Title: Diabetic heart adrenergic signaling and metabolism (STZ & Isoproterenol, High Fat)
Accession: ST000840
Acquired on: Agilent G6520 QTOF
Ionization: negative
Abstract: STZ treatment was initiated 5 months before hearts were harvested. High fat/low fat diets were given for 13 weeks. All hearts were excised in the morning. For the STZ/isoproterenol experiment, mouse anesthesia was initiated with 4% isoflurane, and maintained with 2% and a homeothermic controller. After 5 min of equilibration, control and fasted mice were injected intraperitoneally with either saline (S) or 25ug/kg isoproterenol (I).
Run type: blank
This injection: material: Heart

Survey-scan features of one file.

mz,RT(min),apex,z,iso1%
372.955,22.35,2.6e4,1,23
191.009,22.36,2.9e5,-,-
111.002,22.38,6.0e4,1,6
294.980,22.43,3.2e4,-,-
172.998,22.59,1.5e4,1,7
129.011,22.61,3.8e4,1,8
85.024,22.61,1.1e4,1,7
426.004,23.84,7.5e3,1,17
343.979,23.92,1.8e4,-,-
344.989,23.97,6.8e3,-,-
154.938,25.00,1.1e4,-,-
258.908,25.98,6.6e3,-,-
172.948,26.06,1.5e4,-,-
232.913,26.52,2.5e4,-,-
521.963,26.59,1.7e4,1,16
286.898,26.59,8.2e3,-,-
583.235,26.71,1.8e4,1,36
289.044,26.82,7.4e3,1,20
325.018,26.84,9.2e3,1,23
271.088,26.84,8.8e3,1,25
59.010,26.84,8.6e3,-,-
211.068,26.86,3.2e4,1,16
93.029,26.86,2.4e4,1,7
463.289,26.99,8.9e3,1,33
581.219,27.02,1.1e4,1,41
285.085,27.04,1.4e4,1,21
593.456,27.04,1.4e4,-,-
595.471,27.10,4.2e4,1,39
573.430,27.10,8.7e3,1,44
503.390,27.15,6.8e3,-,-
457.218,27.17,7.8e3,1,27
433.220,27.19,1.8e4,1,25
575.445,27.20,1.9e4,1,39
265.135,27.22,1.3e4,1,12
465.111,27.27,7.7e3,1,40
577.460,27.30,1.3e4,1,42
549.430,27.30,7.0e3,1,44
421.209,27.35,1.3e4,1,28
555.420,27.35,7.1e3,1,44
405.139,27.40,5.9e4,1,33
441.114,27.42,5.7e4,1,32
409.220,27.44,7.2e3,1,24
255.220,27.47,2.1e4,1,21
281.235,27.50,6.7e3,1,22
557.436,27.60,4.7e4,1,40
579.474,27.62,7.2e3,-,-
283.250,27.82,1.1e4,1,22
859.503,27.98,7.4e3,-,-
559.450,28.28,1.5e4,1,40
599.208,28.41,8.4e3,1,45
635.184,28.43,3.0e4,1,46
638.184,28.45,6.9e3,1,45
722.481,28.80,6.7e3,-,-
847.560,29.04,1.8e4,-,-
820.537,29.19,1.4e4,1,54
844.575,29.23,1.7e4,-,-
784.552,29.31,7.2e3,-,-
909.518,29.34,6.6e3,-,-
846.559,29.41,3.7e4,-,-
822.534,29.41,6.8e3,-,-
725.492,29.48,8.3e3,1,68
836.508,29.53,7.3e3,-,-
835.505,29.64,1.5e4,-,-
845.586,29.69,9.8e3,-,-
829.255,29.89,7.8e3,-,-
886.522,30.09,5.0e4,-,-
885.519,30.17,9.6e4,-,-
887.525,30.17,1.6e4,-,-
862.522,30.84,1.8e4,-,-
724.533,30.84,6.6e3,-,-
861.519,30.92,3.4e4,-,-
873.576,31.58,6.9e3,-,-
872.575,31.73,1.3e4,-,-
870.592,31.78,7.8e3,-,-
888.537,31.96,8.1e3,-,-
766.512,32.79,1.2e4,-,-
742.512,33.82,1.2e4,-,-
